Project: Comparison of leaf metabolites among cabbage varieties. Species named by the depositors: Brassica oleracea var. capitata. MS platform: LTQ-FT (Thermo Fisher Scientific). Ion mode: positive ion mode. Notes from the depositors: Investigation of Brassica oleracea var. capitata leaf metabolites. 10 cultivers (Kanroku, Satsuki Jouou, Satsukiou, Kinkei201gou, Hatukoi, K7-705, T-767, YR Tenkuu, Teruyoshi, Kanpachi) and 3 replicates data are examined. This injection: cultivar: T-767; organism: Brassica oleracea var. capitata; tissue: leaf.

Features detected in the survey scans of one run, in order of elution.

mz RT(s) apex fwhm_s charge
1495.728 2075 1.4e4 79 -
612.207 2079 2.0e4 61 -
811.877 2079 8.3e3 45 -
843.454 2081 1.6e4 39 -
308.000 2083 1.8e4 45 -
541.281 2085 3.0e4 59 -
811.439 2085 5.7e3 16 -
224.185 2087 1.7e4 49 -
315.093 2087 1.7e4 18 -
381.035 2089 3.0e4 28 -
143.118 2089 1.3e4 12 -
198.185 2089 1.1e4 16 -
1146.752 2093 1.4e4 33 -
540.623 2095 5.5e3 14 -
381.027 2096 6.6e3 18 -
228.192 2096 6.2e3 8 -
228.196 2098 2.7e4 18 -
382.029 2098 2.3e4 18 -
223.624 2100 1.2e4 81 -
249.198 2100 5.8e3 16 -
309.997 2102 1.6e4 20 -
469.339 2102 1.0e4 218 -
378.018 2102 5.4e3 12 -
495.113 2104 1.9e4 20 -
223.622 2106 8.9e3 35 -
728.365 2108 1.1e4 26 -
223.619 2110 1.1e4 30 -
1141.659 2110 1.1e4 16 -
470.356 2112 3.5e4 247 -
249.206 2112 2.2e4 20 -
1126.686 2112 1.1e4 22 -
551.351 2114 2.8e4 20 -
382.029 2114 2.4e4 20 -
493.117 2114 1.2e4 12 -
609.319 2114 7.8e3 22 -
1102.766 2116 1.4e4 16 -
381.035 2120 3.3e4 22 -
241.074 2120 1.4e4 37 -
540.939 2120 1.2e4 22 -
469.347 2120 1.1e4 47 -
